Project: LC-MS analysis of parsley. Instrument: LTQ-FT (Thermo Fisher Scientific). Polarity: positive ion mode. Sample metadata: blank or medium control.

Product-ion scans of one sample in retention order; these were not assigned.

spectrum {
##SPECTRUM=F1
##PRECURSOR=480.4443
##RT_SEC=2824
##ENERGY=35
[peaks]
284.9037=23
326.1851=36
371.7830=20
414.7438=29
417.1968=38
421.0629=47
450.1641=25
452.0727=36
461.3630=45
462.4097=100
}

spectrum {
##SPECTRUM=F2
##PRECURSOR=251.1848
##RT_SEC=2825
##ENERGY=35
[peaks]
115.1515=7
116.9235=100
135.0163=14
174.9743=77
193.1346=21
205.0553=18
209.1504=18
210.0768=7
233.0142=64
234.9381=6
}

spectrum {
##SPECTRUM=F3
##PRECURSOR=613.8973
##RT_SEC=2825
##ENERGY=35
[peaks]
178.8474=20
221.2406=18
308.3154=21
415.2750=18
415.8906=100
531.4835=45
541.5463=19
578.1914=26
586.0547=28
596.7311=45
}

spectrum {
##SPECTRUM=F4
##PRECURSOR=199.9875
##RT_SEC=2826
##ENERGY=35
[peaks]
158.8801=100
176.8949=2
}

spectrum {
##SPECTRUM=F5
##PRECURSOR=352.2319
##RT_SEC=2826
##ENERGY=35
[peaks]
112.8872=12
123.0054=12
131.0995=21
209.2158=8
288.7136=50
293.2381=9
307.1045=12
308.1206=10
334.0990=100
335.1215=10
}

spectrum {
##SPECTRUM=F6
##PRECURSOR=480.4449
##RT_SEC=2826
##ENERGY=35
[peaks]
297.9416=36
309.3053=29
310.2803=25
320.9884=24
399.1512=36
430.1510=29
431.2716=27
444.2348=31
462.2535=93
463.0779=100
}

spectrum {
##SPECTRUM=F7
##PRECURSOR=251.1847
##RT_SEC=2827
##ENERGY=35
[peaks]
100.9629=8
115.0062=11
135.0210=22
144.9485=7
175.0267=100
180.9930=6
193.0768=31
195.1050=10
204.8861=7
233.0036=91
}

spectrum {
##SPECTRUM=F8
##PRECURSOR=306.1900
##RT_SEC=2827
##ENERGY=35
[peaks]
97.0419=5
187.0705=7
243.0953=15
246.1965=100
260.0560=4
261.0821=7
264.9460=8
270.8414=13
288.3214=29
288.9337=34
}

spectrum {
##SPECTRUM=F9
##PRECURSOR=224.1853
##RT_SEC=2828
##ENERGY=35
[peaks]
164.9369=3
178.0230=5
182.9091=100
200.8557=7
207.0538=100
208.0808=16
}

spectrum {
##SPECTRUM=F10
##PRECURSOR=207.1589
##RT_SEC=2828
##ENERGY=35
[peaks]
88.9329=21
133.0525=48
145.0176=28
151.0864=100
165.0857=2
165.9879=3
179.0165=2
189.0556=11
}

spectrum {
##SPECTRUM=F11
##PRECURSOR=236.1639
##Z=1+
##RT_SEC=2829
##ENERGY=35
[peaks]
150.9914=9
165.9926=100
180.1133=3
221.1303=3
}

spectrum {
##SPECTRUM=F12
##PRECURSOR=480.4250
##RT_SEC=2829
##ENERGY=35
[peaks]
243.0573=78
249.1208=26
307.1570=27
393.0606=26
419.0945=46
434.1575=100
438.9113=46
458.8744=29
461.6755=36
463.1767=67
}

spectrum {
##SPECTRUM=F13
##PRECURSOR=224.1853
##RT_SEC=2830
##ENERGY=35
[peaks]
177.7870=3
182.9469=90
200.8691=6
207.0640=100
208.0428=13
}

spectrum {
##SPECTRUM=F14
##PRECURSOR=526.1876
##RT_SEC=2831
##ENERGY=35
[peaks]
216.7783=69
338.3196=55
341.9000=82
418.0169=93
453.3326=76
479.7961=98
482.8431=73
484.3089=67
507.9923=100
512.2718=60
}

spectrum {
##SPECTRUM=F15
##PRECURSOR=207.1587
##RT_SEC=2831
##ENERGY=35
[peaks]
88.9576=21
100.9562=3
133.0438=49
145.0511=34
151.0401=100
161.0521=3
165.9831=2
189.1616=10
}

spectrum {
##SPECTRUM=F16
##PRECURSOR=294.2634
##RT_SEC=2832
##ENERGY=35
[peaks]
101.0197=4
121.0741=3
123.0745=3
172.9442=2
202.1958=2
230.7676=11
249.1009=100
258.9270=5
276.2240=20
}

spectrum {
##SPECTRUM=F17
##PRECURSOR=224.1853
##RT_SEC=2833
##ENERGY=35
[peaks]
178.0376=3
182.8270=100
207.0832=95
208.0329=21
}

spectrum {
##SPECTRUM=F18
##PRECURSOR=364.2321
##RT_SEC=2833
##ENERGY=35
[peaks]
115.1368=23
123.0985=50
138.8882=16
164.9987=16
169.0921=41
251.3024=16
301.0639=57
328.8926=23
346.1882=100
347.3064=18
}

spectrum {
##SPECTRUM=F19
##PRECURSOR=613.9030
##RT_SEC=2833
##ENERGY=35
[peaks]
280.0410=58
285.7515=36
383.9518=61
390.0874=69
507.8339=100
556.2180=52
568.0312=51
591.9125=74
594.9566=43
599.8394=91
}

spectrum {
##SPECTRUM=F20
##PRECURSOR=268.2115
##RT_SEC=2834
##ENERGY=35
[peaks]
97.0085=6
154.9908=7
210.0942=13
222.1712=14
227.0012=45
241.0589=9
248.0464=6
250.0414=100
250.9996=36
259.1388=7
}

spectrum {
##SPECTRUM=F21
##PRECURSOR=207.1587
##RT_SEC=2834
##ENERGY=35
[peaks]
88.9100=21
119.0082=3
133.0286=51
145.0678=30
151.1060=100
163.0768=2
165.1236=2
165.9628=2
189.1424=8
}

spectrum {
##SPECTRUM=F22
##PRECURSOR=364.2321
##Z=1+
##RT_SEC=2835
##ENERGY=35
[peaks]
115.0122=69
122.9966=82
159.0868=29
169.1452=42
241.1399=29
251.0815=54
300.9536=100
318.8510=31
345.7503=65
347.0835=42
}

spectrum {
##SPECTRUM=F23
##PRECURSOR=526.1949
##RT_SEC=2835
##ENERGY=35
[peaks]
346.3705=100
410.2089=38
433.0311=37
450.4095=75
466.6646=62
467.5470=62
479.2995=59
480.1840=62
490.9390=38
507.8440=70
}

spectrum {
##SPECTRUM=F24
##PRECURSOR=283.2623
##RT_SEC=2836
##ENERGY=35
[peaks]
94.9750=16
109.0599=12
122.9754=13
135.0642=12
149.0939=10
163.0775=11
225.1208=10
241.0934=10
265.1533=100
267.1715=14
}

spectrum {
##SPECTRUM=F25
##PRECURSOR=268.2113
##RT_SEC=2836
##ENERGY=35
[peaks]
94.9443=6
195.8005=9
222.0534=6
223.0454=12
226.8067=57
238.8207=4
244.8466=11
250.0744=100
251.0689=33
253.0512=10
}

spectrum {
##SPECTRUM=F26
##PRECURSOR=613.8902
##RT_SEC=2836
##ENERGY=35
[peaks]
357.0442=23
359.4023=21
454.1266=19
523.5998=19
563.3332=21
567.1104=33
573.7245=100
591.6890=30
595.3448=40
605.1497=72
}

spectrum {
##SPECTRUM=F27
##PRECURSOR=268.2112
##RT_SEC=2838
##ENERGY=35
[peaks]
180.1005=9
189.9317=9
196.1699=11
210.1462=7
223.1492=14
223.8959=5
226.9742=60
241.2938=13
250.1512=100
251.1728=45
}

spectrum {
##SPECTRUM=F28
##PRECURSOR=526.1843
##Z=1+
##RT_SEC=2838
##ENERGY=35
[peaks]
178.8059=34
198.2384=45
278.0978=64
360.1844=42
418.0347=47
465.0897=35
466.8392=82
480.0242=100
490.1115=33
507.7768=75
}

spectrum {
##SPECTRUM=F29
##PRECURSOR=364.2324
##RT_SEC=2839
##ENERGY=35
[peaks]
115.0599=39
122.9829=53
169.1273=90
251.1029=52
261.0351=17
300.9384=63
319.0196=16
329.0661=18
346.1526=100
347.0442=42
}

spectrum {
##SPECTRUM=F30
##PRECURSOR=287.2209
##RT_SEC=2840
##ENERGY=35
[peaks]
110.9080=14
174.9388=28
215.1270=31
224.8909=18
241.1493=14
242.1996=14
245.8113=27
251.0975=20
269.1759=100
271.2203=9
}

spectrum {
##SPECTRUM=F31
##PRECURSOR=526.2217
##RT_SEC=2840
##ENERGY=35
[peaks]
163.0960=40
243.1011=100
252.0575=32
336.3564=92
395.8485=46
430.1073=46
464.0554=84
466.7533=50
480.2314=53
507.8950=91
}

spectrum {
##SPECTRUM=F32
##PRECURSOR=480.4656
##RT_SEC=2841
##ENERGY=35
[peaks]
168.9520=31
242.8666=19
369.2956=25
386.3775=27
393.8100=25
434.0899=56
438.8629=31
460.9731=37
462.7564=100
463.7442=36
}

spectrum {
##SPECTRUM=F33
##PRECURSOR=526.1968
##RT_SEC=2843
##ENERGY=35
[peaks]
212.9451=45
301.3627=29
384.2967=63
413.2361=24
463.9235=100
466.1771=50
488.1917=79
490.9396=58
508.2520=69
510.7901=21
}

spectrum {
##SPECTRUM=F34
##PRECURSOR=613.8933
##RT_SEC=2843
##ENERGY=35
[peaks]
354.8334=100
358.1112=23
455.4409=70
467.2761=23
529.9904=27
552.3246=23
578.2478=34
593.5674=59
597.3182=50
599.2604=48
}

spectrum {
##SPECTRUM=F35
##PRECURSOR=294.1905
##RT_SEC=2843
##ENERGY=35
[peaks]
101.0359=3
123.0621=5
173.1824=3
181.0930=2
230.8158=12
249.0202=100
252.8745=3
258.7458=6
276.0244=14
277.1119=4
}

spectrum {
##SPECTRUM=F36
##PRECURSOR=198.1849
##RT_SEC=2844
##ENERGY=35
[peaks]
68.9534=48
80.9932=53
82.9732=100
92.9252=52
95.0045=53
96.9258=94
106.9460=60
111.0418=46
113.9512=31
121.0343=53
}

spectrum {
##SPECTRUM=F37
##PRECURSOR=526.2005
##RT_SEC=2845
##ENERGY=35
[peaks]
283.8196=16
358.1212=33
434.0512=20
453.3073=28
479.9511=27
481.0690=43
481.9062=10
507.5114=100
508.2084=72
508.9728=31
}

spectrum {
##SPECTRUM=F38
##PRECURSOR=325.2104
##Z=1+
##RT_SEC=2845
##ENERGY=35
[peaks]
213.2057=4
268.0820=45
269.1117=100
278.8990=4
307.1342=7
}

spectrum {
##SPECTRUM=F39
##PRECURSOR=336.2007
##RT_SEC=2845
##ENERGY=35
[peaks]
114.9797=15
123.0571=52
169.1821=12
172.8345=14
260.7761=53
290.9010=21
300.1493=13
300.8176=22
318.2615=100
319.0994=45
}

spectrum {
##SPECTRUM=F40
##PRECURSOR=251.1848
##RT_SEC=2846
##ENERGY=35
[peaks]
115.0502=9
116.9163=100
134.9550=7
174.8870=74
193.0397=16
195.1631=8
209.2055=7
209.9865=7
218.8809=5
233.0202=52
}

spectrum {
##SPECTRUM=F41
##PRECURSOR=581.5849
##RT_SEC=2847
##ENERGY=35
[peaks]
291.2090=18
378.0416=17
445.9067=38
520.8913=17
533.4712=47
535.1461=30
545.2031=23
552.2089=35
563.0508=100
563.9605=31
}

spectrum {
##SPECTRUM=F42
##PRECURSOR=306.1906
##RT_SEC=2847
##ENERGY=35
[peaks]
168.9879=12
184.8815=8
243.1060=29
246.1605=33
260.9017=10
264.8742=11
271.0251=17
285.9470=7
287.9479=25
289.0081=100
}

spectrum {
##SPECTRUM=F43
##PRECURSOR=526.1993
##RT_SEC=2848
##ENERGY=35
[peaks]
238.1156=28
438.2052=42
451.4656=28
453.9966=21
462.7660=45
474.4970=30
481.2648=61
483.6589=50
507.8907=100
508.5250=93
}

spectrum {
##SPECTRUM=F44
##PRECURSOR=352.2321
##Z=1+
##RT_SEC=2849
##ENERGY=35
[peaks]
112.9886=12
122.8885=13
130.9828=27
158.9117=12
179.0202=18
254.7630=19
287.8995=14
288.8471=62
334.0501=100
335.0763=20
}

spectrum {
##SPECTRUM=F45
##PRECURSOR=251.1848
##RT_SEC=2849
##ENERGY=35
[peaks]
89.0004=5
114.8463=14
116.9658=100
134.9546=10
174.9041=72
193.0996=15
195.0981=5
208.9462=7
215.1223=5
233.0592=47
}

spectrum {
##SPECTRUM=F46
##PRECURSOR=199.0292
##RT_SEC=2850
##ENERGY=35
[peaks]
68.9962=56
81.0169=52
82.9754=100
95.0321=48
96.9987=94
107.0173=56
110.9760=55
121.0607=57
128.0694=38
157.9140=88
}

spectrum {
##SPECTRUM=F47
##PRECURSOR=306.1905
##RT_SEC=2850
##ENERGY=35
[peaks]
169.1209=17
186.8942=13
228.9540=23
243.0221=41
246.2627=28
260.0191=28
264.9969=25
270.8514=26
288.2764=68
289.0195=100
}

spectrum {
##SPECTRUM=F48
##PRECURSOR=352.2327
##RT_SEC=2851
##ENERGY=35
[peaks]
100.8842=9
113.1091=13
123.0171=17
148.9389=7
159.1763=12
254.7360=16
288.8589=35
307.1698=7
334.1314=100
335.0691=7
}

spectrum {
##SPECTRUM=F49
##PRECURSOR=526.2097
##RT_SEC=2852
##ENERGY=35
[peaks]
214.0944=11
283.2022=15
312.7977=23
462.3735=12
472.8905=15
480.0338=42
481.9888=13
483.2145=12
491.1468=15
508.0936=100
}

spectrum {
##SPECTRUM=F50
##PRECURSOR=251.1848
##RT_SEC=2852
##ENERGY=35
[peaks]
100.8934=5
114.9674=17
116.9451=100
134.9737=13
173.1651=5
174.9287=73
193.0799=12
205.1168=14
208.8949=5
233.0847=72
}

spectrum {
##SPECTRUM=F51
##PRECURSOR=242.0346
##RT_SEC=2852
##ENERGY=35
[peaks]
97.0344=7
111.0421=8
194.9655=5
200.8996=100
205.0757=5
206.2238=7
214.0616=12
223.0746=26
224.0910=42
225.1374=11
}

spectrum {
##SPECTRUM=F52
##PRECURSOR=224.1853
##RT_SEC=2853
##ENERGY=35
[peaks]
154.0047=2
177.9870=3
182.8826=87
200.8274=6
207.0237=100
208.0909=11
}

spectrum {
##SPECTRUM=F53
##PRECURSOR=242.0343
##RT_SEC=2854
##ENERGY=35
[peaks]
109.0651=16
151.0018=8
182.0418=9
198.2292=10
200.8719=100
205.2612=15
214.0926=16
223.2061=46
224.1572=55
225.2405=21
}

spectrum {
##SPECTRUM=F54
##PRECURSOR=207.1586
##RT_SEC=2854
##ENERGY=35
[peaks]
88.9717=21
101.0806=3
133.0262=42
145.0439=32
150.9933=100
165.8608=2
179.0713=2
189.1855=6
}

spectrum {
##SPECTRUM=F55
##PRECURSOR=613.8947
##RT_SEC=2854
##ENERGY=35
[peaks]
268.3014=37
356.1023=38
384.7846=57
404.9330=21
485.1047=19
524.7130=100
575.8546=31
586.2469=44
596.2213=38
598.9512=38
}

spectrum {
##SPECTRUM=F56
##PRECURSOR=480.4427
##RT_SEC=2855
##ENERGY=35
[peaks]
256.1742=35
331.9885=24
377.9780=29
398.9843=50
421.1810=33
434.2852=46
444.2381=22
450.3185=27
451.9942=23
462.2313=100
}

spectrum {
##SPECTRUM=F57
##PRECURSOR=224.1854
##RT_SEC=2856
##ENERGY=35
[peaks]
178.0664=2
182.8460=97
200.8961=5
207.0249=100
208.0859=12
}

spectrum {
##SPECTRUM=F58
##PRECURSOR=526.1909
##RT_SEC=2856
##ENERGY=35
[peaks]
198.1918=17
205.0193=15
335.1820=43
379.2251=17
428.2954=40
451.7712=24
482.1353=17
484.8427=100
490.2419=74
508.2629=85
}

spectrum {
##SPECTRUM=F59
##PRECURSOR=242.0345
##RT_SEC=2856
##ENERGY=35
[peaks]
95.0368=6
109.0114=8
124.1078=6
135.0215=7
200.9550=100
212.1015=5
213.1154=9
223.1173=12
225.1417=39
233.0439=7
}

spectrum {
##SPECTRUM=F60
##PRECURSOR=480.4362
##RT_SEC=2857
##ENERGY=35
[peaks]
252.8160=60
288.1983=44
304.3463=47
370.4344=48
389.8053=65
390.6917=60
439.3351=100
443.9172=59
462.3121=94
462.9286=91
}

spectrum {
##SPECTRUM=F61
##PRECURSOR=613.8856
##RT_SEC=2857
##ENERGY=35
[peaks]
359.3475=41
401.2084=45
455.0284=38
515.4514=23
533.1565=34
555.2454=100
556.8736=20
568.2726=28
587.0723=25
595.2981=47
}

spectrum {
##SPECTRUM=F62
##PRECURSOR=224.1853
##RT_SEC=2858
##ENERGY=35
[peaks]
178.0739=3
182.9225=81
193.1297=2
200.8611=3
206.9856=100
208.1014=18
}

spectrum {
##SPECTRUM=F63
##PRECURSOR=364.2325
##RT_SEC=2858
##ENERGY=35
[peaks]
114.9865=69
122.9538=81
168.9871=68
232.9961=40
251.1992=36
260.9427=41
300.9853=87
318.7895=61
346.0570=100
346.9894=33
}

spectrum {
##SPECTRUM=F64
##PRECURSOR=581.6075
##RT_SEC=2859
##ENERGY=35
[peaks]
312.0225=81
545.0646=82
562.9907=100
563.6096=98
564.4791=63
}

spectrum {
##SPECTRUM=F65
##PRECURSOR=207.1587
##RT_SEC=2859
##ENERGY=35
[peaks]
88.9808=19
101.0015=2
107.0628=2
118.9698=3
133.0559=56
145.0048=36
150.9765=100
189.0802=11
}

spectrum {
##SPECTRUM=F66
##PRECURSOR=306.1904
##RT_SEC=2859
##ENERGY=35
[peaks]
215.1345=8
243.1554=37
246.2970=13
259.8819=24
260.9835=16
262.0238=8
264.9117=41
271.0794=19
288.2132=42
288.9073=100
}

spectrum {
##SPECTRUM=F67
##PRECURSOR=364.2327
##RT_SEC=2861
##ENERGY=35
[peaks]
115.0978=21
123.0529=33
168.9199=31
251.1224=18
300.9519=34
318.1205=15
323.0643=19
343.9873=17
346.2594=100
347.2679=31
}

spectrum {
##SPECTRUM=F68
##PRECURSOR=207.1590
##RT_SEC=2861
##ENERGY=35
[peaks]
88.9957=23
100.9705=2
133.0283=50
145.0773=33
148.9203=2
151.0273=100
165.8808=2
189.0359=10
}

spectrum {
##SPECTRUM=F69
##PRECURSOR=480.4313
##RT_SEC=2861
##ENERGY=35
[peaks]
179.0795=18
365.2422=17
393.2532=15
399.2258=16
434.1491=23
435.2648=13
436.0984=24
438.4485=37
445.0077=46
462.4489=100
}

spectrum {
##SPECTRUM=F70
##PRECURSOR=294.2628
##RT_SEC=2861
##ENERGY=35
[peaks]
100.9966=4
123.0400=3
249.0891=100
253.0489=2
258.8123=3
276.1873=10
277.0247=5
}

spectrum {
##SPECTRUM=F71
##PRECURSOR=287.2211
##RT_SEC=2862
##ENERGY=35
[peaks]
161.1317=32
173.1809=28
174.9658=67
215.2468=49
223.0877=39
240.9909=32
246.0464=74
254.9413=26
268.8016=100
270.1554=55
}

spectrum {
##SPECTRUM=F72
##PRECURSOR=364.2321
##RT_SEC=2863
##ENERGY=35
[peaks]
114.9962=19
168.8967=34
235.0129=22
251.1558=25
267.2515=17
300.7646=43
318.9250=53
323.0537=22
346.3368=100
347.0508=27
}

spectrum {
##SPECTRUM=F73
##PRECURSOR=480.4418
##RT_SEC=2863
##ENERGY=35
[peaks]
178.1566=13
282.8034=17
309.0794=15
323.2609=15
364.1087=14
438.2147=16
439.4538=13
445.4662=16
462.5015=100
463.2387=51
}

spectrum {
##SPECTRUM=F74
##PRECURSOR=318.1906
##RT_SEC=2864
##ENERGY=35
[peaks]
169.0937=18
215.0760=10
227.2021=9
255.0264=54
258.1209=10
258.9852=15
272.7927=10
282.9538=100
300.0999=93
301.0990=82
}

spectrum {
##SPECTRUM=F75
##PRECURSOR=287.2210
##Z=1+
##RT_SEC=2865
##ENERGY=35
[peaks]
163.1837=8
174.9092=40
215.1473=54
223.0639=26
225.0709=17
241.0645=14
245.7927=15
255.2203=12
269.3105=100
270.0643=20
}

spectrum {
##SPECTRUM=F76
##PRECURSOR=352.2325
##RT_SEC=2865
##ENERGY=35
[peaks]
112.9233=26
123.0742=16
177.0911=9
179.0368=17
277.9564=12
288.7303=92
294.3225=11
307.1284=18
310.9768=12
334.1284=100
}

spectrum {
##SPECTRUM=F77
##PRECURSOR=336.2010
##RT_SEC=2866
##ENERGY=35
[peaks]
115.0757=21
123.0472=61
156.9295=18
169.0594=37
251.1330=31
260.8859=32
290.9321=21
300.8833=55
318.2773=100
319.1540=34
}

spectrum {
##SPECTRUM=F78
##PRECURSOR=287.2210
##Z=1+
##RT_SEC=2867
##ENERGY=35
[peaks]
161.1484=14
174.9078=37
186.8728=17
215.0187=23
225.0104=36
227.9895=9
241.0519=23
245.9317=26
254.9357=9
269.1114=100
}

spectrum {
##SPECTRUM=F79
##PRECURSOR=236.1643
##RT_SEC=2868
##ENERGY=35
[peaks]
151.0466=10
165.9709=100
180.0832=2
221.1372=3
}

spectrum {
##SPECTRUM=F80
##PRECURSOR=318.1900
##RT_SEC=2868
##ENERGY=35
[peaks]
97.0427=13
182.9568=20
255.0586=61
259.0237=19
273.0552=30
276.9075=29
282.3339=46
283.2103=20
300.1254=100
301.0544=73
}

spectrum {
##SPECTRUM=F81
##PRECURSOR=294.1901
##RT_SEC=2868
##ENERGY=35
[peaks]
100.8707=4
122.9858=4
230.8731=5
249.0581=100
250.1693=3
252.9344=5
258.2205=3
259.0424=3
276.0568=10
276.8740=11
}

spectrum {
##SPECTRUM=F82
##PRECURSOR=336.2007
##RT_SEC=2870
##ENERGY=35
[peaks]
114.9221=26
123.0198=46
169.0242=25
242.9651=13
250.9070=21
273.0928=16
276.1700=13
301.1178=20
318.2989=88
318.9922=100
}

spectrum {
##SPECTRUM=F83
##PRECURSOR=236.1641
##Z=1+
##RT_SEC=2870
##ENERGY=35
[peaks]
151.0728=10
166.1042=100
218.0329=2
221.1960=3
}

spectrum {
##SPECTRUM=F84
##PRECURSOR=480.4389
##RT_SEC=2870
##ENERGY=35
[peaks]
226.9859=17
240.8440=22
282.2041=44
387.0045=14
399.2070=39
431.1439=21
444.4032=14
445.4946=27
453.3034=27
462.1165=100
}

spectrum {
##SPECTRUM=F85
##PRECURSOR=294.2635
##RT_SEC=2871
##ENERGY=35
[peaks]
101.0494=3
122.9445=4
230.1556=4
230.8194=8
249.0328=100
253.0697=4
257.9084=2
276.0784=12
}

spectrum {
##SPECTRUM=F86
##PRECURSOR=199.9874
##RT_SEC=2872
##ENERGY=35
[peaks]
83.0117=2
95.9495=2
97.9475=2
158.9485=100
182.0102=4
183.1641=2
}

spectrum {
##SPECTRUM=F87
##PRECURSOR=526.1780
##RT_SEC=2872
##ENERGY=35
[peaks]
242.9896=32
286.3110=67
380.9416=35
428.2802=45
466.0418=70
480.2625=39
484.7764=30
487.9908=53
490.3172=28
508.3691=100
}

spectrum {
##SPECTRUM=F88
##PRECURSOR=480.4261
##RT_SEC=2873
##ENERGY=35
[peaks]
256.1799=29
332.3577=24
365.1615=16
433.7842=30
434.5051=45
438.7679=21
439.3689=16
443.5158=15
462.2311=100
463.3282=37
}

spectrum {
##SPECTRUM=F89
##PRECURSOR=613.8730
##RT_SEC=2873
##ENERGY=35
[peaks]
355.0229=32
356.1858=26
567.3085=100
570.9849=68
573.4835=30
577.7652=76
595.6059=73
}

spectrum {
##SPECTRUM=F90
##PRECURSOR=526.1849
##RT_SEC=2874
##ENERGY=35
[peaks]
174.2221=96
344.7546=61
458.9498=82
459.6931=74
463.7177=92
480.1139=63
491.1063=87
507.6646=94
508.3328=100
512.2548=56
}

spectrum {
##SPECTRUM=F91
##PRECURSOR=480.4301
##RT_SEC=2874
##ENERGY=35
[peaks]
223.2724=27
289.9479=25
377.3116=51
380.1320=52
399.3268=25
408.8585=24
436.4772=39
445.2594=45
461.5621=43
462.7775=100
}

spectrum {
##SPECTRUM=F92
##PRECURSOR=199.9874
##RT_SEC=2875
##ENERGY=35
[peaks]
84.0185=2
111.0790=3
158.8560=100
181.0889=3
182.0598=4
}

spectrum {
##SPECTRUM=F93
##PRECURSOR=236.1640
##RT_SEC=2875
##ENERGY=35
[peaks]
151.0822=8
166.0887=100
180.1218=3
221.1932=3
}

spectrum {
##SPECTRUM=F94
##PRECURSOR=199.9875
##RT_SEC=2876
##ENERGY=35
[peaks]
83.0394=2
97.0505=3
158.9484=100
181.1342=4
182.0993=4
}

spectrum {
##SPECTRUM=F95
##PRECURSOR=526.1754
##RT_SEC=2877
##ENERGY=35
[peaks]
221.2519=51
231.2600=41
295.6888=62
311.3670=47
352.2328=56
430.2712=47
480.1888=100
496.1976=48
516.8021=47
517.5112=50
}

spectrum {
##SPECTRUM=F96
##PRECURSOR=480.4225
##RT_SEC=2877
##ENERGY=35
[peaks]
187.0932=11
349.1564=19
356.9394=13
381.3164=11
434.2177=35
439.8975=15
460.1304=11
462.1663=100
463.1856=80
464.3343=12
}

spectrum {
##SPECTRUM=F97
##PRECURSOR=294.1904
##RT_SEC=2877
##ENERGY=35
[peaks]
230.8112=11
249.0395=100
252.7899=5
259.1530=4
276.0581=15
276.9997=3
}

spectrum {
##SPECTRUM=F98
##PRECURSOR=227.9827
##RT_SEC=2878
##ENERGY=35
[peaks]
182.1048=3
186.9115=100
209.1094=11
210.1379=9
211.1117=4
}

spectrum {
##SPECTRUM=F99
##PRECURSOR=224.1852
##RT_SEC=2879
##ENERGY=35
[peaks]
165.0176=2
178.0196=3
179.8681=3
182.9023=95
200.7886=4
207.0717=100
208.0415=13
}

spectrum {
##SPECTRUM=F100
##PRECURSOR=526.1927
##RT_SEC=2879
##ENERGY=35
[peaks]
382.0306=25
395.0031=37
397.2641=33
407.7806=21
438.1050=47
459.0881=49
503.2203=28
508.3492=100
509.1413=41
509.7739=15
}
